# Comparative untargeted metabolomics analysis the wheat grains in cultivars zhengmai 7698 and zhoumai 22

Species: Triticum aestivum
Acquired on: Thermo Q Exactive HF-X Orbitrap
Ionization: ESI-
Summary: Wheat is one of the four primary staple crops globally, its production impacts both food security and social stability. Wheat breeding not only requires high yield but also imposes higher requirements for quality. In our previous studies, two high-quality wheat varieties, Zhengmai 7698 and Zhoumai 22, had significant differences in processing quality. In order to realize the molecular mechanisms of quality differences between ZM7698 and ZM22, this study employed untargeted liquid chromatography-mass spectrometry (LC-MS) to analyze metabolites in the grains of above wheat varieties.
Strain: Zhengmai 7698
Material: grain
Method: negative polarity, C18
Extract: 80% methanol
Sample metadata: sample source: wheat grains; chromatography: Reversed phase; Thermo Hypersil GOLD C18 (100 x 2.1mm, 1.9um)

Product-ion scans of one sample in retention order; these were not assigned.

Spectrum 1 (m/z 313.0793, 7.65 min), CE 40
74.9900 23
91.0209 100
93.0006 13
141.1283 14
146.9615 28
157.0872 18
174.9570 25
176.9610 21
219.8044 52
252.9909 13
264.9905 20
273.0002 24
293.0023 17
295.2309 16
311.2256 10

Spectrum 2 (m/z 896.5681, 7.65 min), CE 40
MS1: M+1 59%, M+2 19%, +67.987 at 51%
98.0938 8
112.9858 9
213.8334 100
213.8590 22
300.9757 21
482.5595 7
692.9857 7
800.0219 8
863.4761 8

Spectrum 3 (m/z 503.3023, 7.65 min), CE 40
82.9771 13
301.0016 100
413.9066 16
454.0623 17
503.3016 67

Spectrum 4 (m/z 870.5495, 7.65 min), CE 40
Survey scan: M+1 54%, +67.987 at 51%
112.9859 19
201.9420 18
231.1874 20
300.9677 75
301.0116 100
318.3182 20
709.8085 56

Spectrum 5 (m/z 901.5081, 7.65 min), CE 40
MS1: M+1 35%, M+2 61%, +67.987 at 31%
232.1227 13
300.9949 100
615.4843 12
709.6740 26

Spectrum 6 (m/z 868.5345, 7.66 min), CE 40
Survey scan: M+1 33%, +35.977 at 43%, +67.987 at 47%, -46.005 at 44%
62.9044 32
72.0226 39
106.9569 35
194.8202 37
232.0568 37
300.9740 100
301.0164 58
302.7277 48
485.6923 38
803.1813 49

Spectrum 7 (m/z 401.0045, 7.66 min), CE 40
112.9843 100
185.1475 24
185.9447 21
214.8241 20
248.9630 26
252.9962 27
301.0007 45
340.9942 35
361.0012 36

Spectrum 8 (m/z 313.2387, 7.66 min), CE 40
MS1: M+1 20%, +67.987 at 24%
74.9900 5
91.0209 23
141.0916 3
141.1288 5
148.9661 3
155.1441 3
157.0871 2
171.1032 3
174.9573 7
176.9613 7
244.9854 4
252.9932 6
264.9912 3
272.9993 9
292.9845 4
300.9973 4
313.2426 100

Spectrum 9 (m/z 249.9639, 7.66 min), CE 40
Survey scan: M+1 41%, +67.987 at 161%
112.9845 97
113.9880 100
181.9769 4
215.9415 26
215.9681 18

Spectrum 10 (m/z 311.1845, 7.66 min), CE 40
118.9651 8
146.9602 56
174.9553 100
242.9429 8
243.1967 8

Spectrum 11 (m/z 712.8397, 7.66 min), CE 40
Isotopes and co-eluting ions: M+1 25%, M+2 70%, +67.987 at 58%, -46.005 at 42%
110.1019 34
122.8867 32
147.8652 31
224.2471 31
300.9800 100
398.9605 35
442.2914 35
526.9027 30
548.1637 31

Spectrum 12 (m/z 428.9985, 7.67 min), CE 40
89.0241 25
112.9854 25
157.0104 30
177.7940 7
198.1950 6
214.1904 100
275.2093 6
288.3585 7
293.2159 11
301.0068 11
361.2048 18
368.9868 10
388.9883 8
408.9965 7
429.0017 25

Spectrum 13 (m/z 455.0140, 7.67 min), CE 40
112.9845 100
114.9897 32
248.9644 29
250.9691 21
300.9676 43
301.0100 68
374.9878 17
435.0047 20

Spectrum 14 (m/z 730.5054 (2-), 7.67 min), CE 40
101.9211 15
104.4825 12
169.3031 14
221.6833 18
221.7037 28
221.7246 15
271.2274 34
279.2327 100
300.9551 23
301.0039 32
324.5339 14
492.7900 15
551.6879 15
730.5001 94

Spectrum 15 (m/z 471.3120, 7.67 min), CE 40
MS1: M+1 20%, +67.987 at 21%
109.0654 12
112.9856 9
159.1234 9
262.2253 10
301.0013 64
370.9972 12
411.2995 9
427.3281 33
471.3121 100

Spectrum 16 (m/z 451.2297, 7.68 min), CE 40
77.0803 9
110.9748 63
112.9855 25
150.9543 21
152.9964 12
178.9491 20
178.9649 33
215.2692 100
300.9726 16
315.2576 22
367.3679 10
383.2480 35
390.9948 11
431.0005 10

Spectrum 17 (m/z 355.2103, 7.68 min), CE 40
59.0126 82
102.0974 16
179.8129 18
190.9930 25
215.2224 25
215.2620 77
218.9589 27
218.9855 65
221.7500 19
228.9932 21
231.0050 19
274.9944 21
287.2226 100
294.9991 21
314.9936 53
334.9984 21
355.2097 48

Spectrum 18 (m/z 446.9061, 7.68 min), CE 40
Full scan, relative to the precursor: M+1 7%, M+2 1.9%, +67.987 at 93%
118.9651 4
146.9603 44
174.9554 100
242.9435 45
301.0057 5
310.9309 6

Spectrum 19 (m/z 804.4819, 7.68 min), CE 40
78.9582 16
152.9969 11
161.8685 7
216.8971 26
216.9236 30
255.2332 38
260.0367 8
275.3070 7
279.2354 13
280.9853 9
281.2487 100
300.9850 17
364.6538 7
744.5638 15

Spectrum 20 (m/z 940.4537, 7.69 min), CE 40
137.0026 30
230.9067 27
300.9466 41
300.9978 100
429.7462 29

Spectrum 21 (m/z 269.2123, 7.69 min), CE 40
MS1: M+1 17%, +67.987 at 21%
127.0762 1
132.9795 1
154.9930 1
164.9973 1
182.9889 1
188.9968 1
200.8820 1
225.2248 1
228.9879 3
229.0143 1
240.9917 1
248.9977 2
251.2035 1
269.2122 100

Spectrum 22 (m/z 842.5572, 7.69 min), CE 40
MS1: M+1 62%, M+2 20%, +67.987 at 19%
97.0693 80
186.1188 76
195.9720 74
241.8049 100
279.2352 98
300.9995 93
321.0883 79
472.9780 82
585.0020 95

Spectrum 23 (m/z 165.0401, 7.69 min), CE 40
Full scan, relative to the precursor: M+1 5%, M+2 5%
74.9896 7
91.0210 4
136.9314 7
149.0087 100
165.0401 29

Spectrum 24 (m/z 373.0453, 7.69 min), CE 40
91.0213 13
118.9659 8
146.9603 67
174.9554 100
180.9233 8
208.9772 16
215.8021 23
215.8279 51
225.0088 21
228.9890 11
236.9506 17
245.1445 8
248.9977 8
266.9884 15
300.7430 8
300.9730 14
301.0114 13
304.9129 59
305.1728 34
312.9940 14
352.9980 14
357.0135 45

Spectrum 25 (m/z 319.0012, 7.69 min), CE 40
112.9845 100
114.9887 72
116.9959 10
182.9464 10
183.7826 10
190.9941 12
235.0032 12
238.9952 14
250.9968 10
278.9911 32
298.9959 26
300.1680 11
300.9676 28
301.0107 41

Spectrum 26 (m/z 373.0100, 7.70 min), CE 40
64.0670 9
74.8914 10
91.0214 17
146.9602 65
174.1627 9
174.9554 100
208.9791 14
225.0097 20
228.9913 13
236.9504 17
248.9987 18
264.9944 12
266.9894 12
282.9979 11
300.9843 27
304.9135 76
305.1740 53
312.9977 15
333.0029 12
352.9868 17
357.0134 56
373.0048 34

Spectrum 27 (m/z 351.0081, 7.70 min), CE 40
76.0842 43
96.9595 54
178.9922 42
215.2625 50
271.0010 65
283.0000 46
283.1944 99
290.9896 99
310.9963 71
330.9979 100

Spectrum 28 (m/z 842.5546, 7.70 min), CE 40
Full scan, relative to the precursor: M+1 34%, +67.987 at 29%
143.1041 12
152.1929 11
172.9302 11
214.9104 62
214.9366 100
301.0094 24
344.2123 13
380.9371 14
495.6563 13

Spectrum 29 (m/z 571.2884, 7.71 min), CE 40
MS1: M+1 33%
85.0822 27
118.0687 32
121.9048 28
243.1580 29
243.2221 29
255.2359 54
300.9732 51
301.0185 41
512.0527 30
538.3372 38
571.2954 100

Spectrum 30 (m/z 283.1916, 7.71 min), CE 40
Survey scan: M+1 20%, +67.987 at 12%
166.9934 18
169.1608 31
194.8460 10
194.9893 15
199.0019 13
202.9944 13
214.9942 12
215.1652 68
216.9918 40
235.0025 14
239.2014 100
242.9918 34
254.9886 17
262.9945 19
268.0424 11
273.7101 10

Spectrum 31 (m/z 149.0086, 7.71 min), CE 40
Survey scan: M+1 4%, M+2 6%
50.9393 2
54.8975 2
74.9898 10
77.0237 2
93.0008 5
149.0086 100

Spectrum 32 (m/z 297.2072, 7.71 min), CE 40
81.0308 4
92.9273 8
132.9819 16
140.9962 5
149.0103 14
160.9776 20
178.9929 6
183.0119 26
190.9934 7
197.0294 9
209.0040 5
213.9438 73
216.9915 5
228.9688 5
228.9924 13
235.2064 44
248.9997 11
256.9832 25
276.9948 25
279.1968 27
291.9788 5
297.2112 100

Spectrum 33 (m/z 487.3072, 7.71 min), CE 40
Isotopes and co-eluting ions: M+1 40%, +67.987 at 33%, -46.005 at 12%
85.0287 18
220.9785 29
248.0091 15
301.0051 39
443.3231 42
487.3061 100

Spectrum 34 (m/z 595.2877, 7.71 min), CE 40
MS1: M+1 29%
78.9584 26
152.9964 37
209.8443 24
279.2366 35
300.9837 53
316.0022 21
368.2250 21
417.2461 20
595.2902 100

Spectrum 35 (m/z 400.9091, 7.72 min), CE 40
112.9858 100
123.8893 28
156.9665 25
300.9770 57
301.0149 61
320.9973 35
332.9945 27
340.9878 46
360.9949 36
361.9637 33

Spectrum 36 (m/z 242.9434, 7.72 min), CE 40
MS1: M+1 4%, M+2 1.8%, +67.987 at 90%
118.9652 15
146.9603 72
160.9765 4
174.9555 100

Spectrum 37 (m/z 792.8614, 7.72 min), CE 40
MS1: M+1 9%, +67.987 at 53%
82.9390 28
155.1863 33
301.0031 100
486.1729 33
503.5382 33
544.3265 31
580.1661 35

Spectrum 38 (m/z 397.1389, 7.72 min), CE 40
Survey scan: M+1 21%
80.0898 2
90.9330 4
102.9333 2
146.9232 3
151.0587 2
167.0870 28
174.0681 2
192.9304 2
229.0463 2
290.9911 3
308.9988 3
356.9984 2
381.1103 3
397.1385 100

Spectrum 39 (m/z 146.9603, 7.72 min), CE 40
56.4974 19
62.4373 28
62.4404 29
73.0628 19
104.2537 20
110.5536 21
118.9653 100
128.6840 19

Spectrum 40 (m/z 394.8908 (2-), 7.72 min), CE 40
55.4650 6
56.1262 6
60.9940 7
62.5599 8
62.5631 16
68.9384 7
84.3527 6
86.8306 7
102.0566 7
102.9476 82
112.9851 9
146.9375 100
190.9275 87
258.9167 12
300.9834 60
335.0032 6
336.8803 7
354.9880 9
375.0098 10
544.2140 7
710.3141 18

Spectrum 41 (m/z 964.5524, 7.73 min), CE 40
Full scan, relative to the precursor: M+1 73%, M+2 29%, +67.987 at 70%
112.9855 9
213.8840 100
213.9103 38
241.7870 8
266.9932 9
301.0041 27
500.3159 10
662.2979 9
771.4384 9

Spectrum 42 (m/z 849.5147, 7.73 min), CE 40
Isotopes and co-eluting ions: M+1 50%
78.9585 97
92.0149 33
180.2048 30
241.0147 43
243.3036 33
271.2318 96
279.2337 45
301.0007 100
345.3082 38
527.4495 37
758.9254 43

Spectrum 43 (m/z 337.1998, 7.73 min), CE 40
96.9600 7
104.9844 7
132.9795 9
200.9681 5
216.0683 54
228.9902 8
240.9929 9
252.9921 6
266.9899 7
269.2123 100
273.0049 6
276.9936 11
291.1989 18
297.0006 16
300.9727 10
301.0121 10
305.2148 6
316.9906 17

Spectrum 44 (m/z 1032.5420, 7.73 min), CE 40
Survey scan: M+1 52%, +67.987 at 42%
112.9851 50
207.2513 34
300.9759 100
301.0182 57
657.7141 33

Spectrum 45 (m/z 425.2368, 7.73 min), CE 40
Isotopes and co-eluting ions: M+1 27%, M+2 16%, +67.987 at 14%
64.0260 4
96.9590 26
112.9855 6
140.8514 3
146.9612 4
158.9788 3
163.1432 3
174.9560 6
288.9415 9
301.0007 28
324.9945 3
364.9955 5
399.9702 3
425.2370 100

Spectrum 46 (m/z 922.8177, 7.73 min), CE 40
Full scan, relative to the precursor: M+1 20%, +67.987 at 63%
96.0239 17
300.9731 100
301.0155 54
344.4004 19
710.4453 52
801.5737 19
811.2063 19

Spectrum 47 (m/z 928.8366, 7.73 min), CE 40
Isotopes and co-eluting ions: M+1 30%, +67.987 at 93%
88.9022 23
95.8848 21
172.0108 22
300.9688 100
301.0134 89
310.7316 24
318.9510 29
451.8322 27
710.1379 51

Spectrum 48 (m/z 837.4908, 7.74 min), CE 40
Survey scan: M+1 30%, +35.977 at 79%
145.9537 14
146.1622 13
215.7983 37
215.8237 100
235.8339 13
300.9804 38
763.4637 15

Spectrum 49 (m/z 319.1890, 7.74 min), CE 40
112.9846 43
114.9886 24
125.9417 3
180.9748 5
182.9774 4
194.9890 4
202.9948 4
214.9956 4
215.7668 4
215.8049 12
238.9951 6
250.9951 4
251.2044 6
271.1719 4
272.7316 3
273.1874 4
278.9914 14
285.0937 4
298.9978 12
300.9990 6
301.0690 4
319.1894 100

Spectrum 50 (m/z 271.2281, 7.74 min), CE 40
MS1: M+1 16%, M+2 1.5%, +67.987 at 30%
116.9962 1
187.0017 1
190.9951 1
202.9935 1
204.9915 1
215.1568 5
223.0029 1
225.2257 1
250.9982 1
253.1950 1
253.2166 2
269.2159 1
271.2281 100

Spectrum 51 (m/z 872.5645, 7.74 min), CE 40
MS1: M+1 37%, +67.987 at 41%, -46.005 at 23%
112.9855 23
216.8689 23
300.9623 37
301.0039 100
556.9980 19
653.6411 18
710.2101 21

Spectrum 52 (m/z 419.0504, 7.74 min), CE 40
130.9943 11
216.9575 100
298.0717 11
300.9721 15
301.0038 18
319.0143 12
358.9964 17

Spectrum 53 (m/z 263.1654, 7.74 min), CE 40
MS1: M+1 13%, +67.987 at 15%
128.9962 5
166.9937 8
171.1103 4
176.9980 4
194.9903 14
202.9952 11
214.9953 8
215.0055 4
215.0296 51
219.1753 100
222.9811 6
223.0029 16
242.9907 24
263.1653 75

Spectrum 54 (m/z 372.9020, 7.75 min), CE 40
73.0795 9
89.0256 6
91.0210 37
99.9262 11
146.9606 57
174.9556 81
208.9788 35
213.8509 42
213.8769 100
225.0072 40
236.9511 13
264.9921 12
298.3439 8
300.9862 36
304.9130 53
305.1785 31
333.0053 11
344.0690 9
357.0139 100
358.9989 17

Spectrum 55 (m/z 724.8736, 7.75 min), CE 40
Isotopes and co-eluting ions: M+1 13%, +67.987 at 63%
79.0949 58
112.9846 56
170.9206 64
202.8043 66
276.7270 61
300.9788 100
301.0106 81

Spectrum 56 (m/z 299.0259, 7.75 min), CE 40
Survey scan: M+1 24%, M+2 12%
60.9838 6
94.9250 12
116.9957 8
150.9879 44
152.9698 9
159.2070 6
166.9941 7
190.9944 12
191.0153 6
208.9779 13
238.9963 16
246.2597 7
250.9967 8
259.0046 13
266.9386 7
266.9681 18
278.9915 28
282.9956 100

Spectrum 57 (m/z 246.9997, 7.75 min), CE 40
65.0305 6
110.9748 74
116.9963 7
130.9930 13
140.9960 13
150.9530 47
178.9505 43
178.9657 14
178.9920 50
179.0726 9
180.9904 11
199.0007 19
206.9866 34
207.0094 9
226.9931 50
247.0016 100

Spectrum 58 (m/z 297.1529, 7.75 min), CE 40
73.0309 3
92.9275 8
102.9559 4
132.9813 11
149.0100 13
160.9746 19
183.0114 25
194.0246 3
197.0281 8
209.1596 3
214.9496 42
228.9678 4
228.9916 12
235.2068 25
248.9994 6
256.9818 15
264.9873 4
276.9943 13
279.2000 12
297.1568 100

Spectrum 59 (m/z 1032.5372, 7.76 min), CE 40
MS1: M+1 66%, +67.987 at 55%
132.8690 18
241.1371 18
300.9201 18
300.9866 100
301.0526 21
456.7775 22
531.5569 20
711.0774 22
856.5133 22

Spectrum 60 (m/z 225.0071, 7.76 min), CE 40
74.9901 6
89.0233 25
92.9952 4
149.0113 3
150.9892 4
154.9939 3
157.0131 10
174.9829 3
176.9977 5
178.9309 3
179.0571 6
185.0033 4
204.9925 22
205.0108 7
208.9550 4
208.9759 78
213.8102 4
213.8305 44
225.0069 100

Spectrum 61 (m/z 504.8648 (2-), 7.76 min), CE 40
85.5641 6
89.0028 6
136.9329 10
140.5471 7
157.3091 6
164.9268 50
174.9562 32
213.6493 100
213.6747 21
232.9177 21
279.2334 37
300.9068 10
300.9678 14
301.0089 21
338.2032 8
464.9890 10
484.9985 7
618.8940 7
646.9052 7
940.0253 7

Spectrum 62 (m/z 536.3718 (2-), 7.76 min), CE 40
84.0451 4
84.0513 6
86.0967 5
112.9856 15
125.8258 5
128.2995 5
140.0123 7
179.2653 6
196.0388 11
215.1791 58
268.7374 5
300.9827 17
301.0184 6
313.7168 5
339.3270 100
536.3727 74
648.3613 5
765.6739 5
899.3090 6

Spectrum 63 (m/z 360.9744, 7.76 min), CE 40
57.0339 5
89.0232 33
112.9855 7
113.0974 13
157.0110 34
218.0366 28
224.2633 4
252.9915 7
280.9886 6
293.1799 9
293.2122 100
300.9602 4
300.9940 15
315.1948 51
321.0002 8
341.0020 6
